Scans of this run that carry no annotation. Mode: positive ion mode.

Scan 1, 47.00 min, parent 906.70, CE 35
454.3603:52 644.6663:67 796.1424:54 808.6691:74 874.6671:97 876.3259:77 881.5574:100 889.5109:42 894.1400:74 895.3981:81

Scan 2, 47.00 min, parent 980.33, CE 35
730.7888:68 775.1996:89 884.8522:100 913.6017:55 925.4047:50 938.1400:62 941.8038:81 950.2010:56 959.7020:47 966.6326:79

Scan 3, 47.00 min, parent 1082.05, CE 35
795.5163:100 836.1799:53 917.9607:71 943.1615:46 957.1515:94 974.4006:63 1053.7021:56 1057.2970:86 1063.7761:60 1064.5859:56

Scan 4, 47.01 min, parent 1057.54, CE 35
345.1515:48 551.5112:46 589.4423:44 820.3301:69 881.8394:31 1010.7858:81 1023.5223:66 1039.1819:96 1039.9863:42 1040.9417:100

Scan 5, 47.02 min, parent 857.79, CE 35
518.9614:14 529.7477:11 605.9673:54 644.3728:9 711.5901:6 754.5093:24 794.2533:11 798.1168:24 840.4579:21 842.4648:100

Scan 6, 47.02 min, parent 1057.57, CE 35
737.9977:72 755.6315:49 806.0907:44 911.9722:100 934.6932:44 956.8650:92 969.5251:60 1039.7660:95 1044.2100:48 1046.2452:61

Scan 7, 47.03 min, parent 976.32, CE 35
856.9056:52 887.0082:28 907.0405:53 912.6760:51 937.6341:38 948.5915:63 953.2534:34 959.7192:29 960.4900:100 963.0799:29

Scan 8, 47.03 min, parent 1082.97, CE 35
372.7664:21 415.5053:25 634.0052:50 915.2937:100 928.6926:29 935.7472:19 1018.4979:44 1061.9565:49 1064.9020:16 1066.3746:20

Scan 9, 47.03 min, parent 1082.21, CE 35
522.3881:25 816.4371:45 842.4563:51 878.0455:26 979.9473:34 1050.1862:27 1053.2990:34 1055.4636:44 1064.3051:36 1066.1130:100

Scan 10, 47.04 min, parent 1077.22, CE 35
595.7153:30 776.3110:26 994.5945:33 1038.7737:25 1047.2861:49 1048.6400:100 1049.6462:63 1057.8275:46 1059.0453:49 1059.7314:36

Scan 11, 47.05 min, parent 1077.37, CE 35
836.8066:48 872.2992:64 946.0728:55 1009.5773:50 1021.1812:44 1048.7183:100 1057.5759:40 1058.7805:42 1060.5608:98 1065.2617:67

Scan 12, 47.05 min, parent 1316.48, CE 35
1152.8459:29 1275.4536:39 1281.3796:53 1284.2417:27 1285.3990:25 1289.5608:31 1295.4017:33 1297.7297:100 1298.5988:43 1299.3585:22

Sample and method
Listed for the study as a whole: food metagenome, blank sample
Instrument: LTQ-FT (Thermo Fisher Scientific)
This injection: organism: food metagenome; food: Liquid milk
Title: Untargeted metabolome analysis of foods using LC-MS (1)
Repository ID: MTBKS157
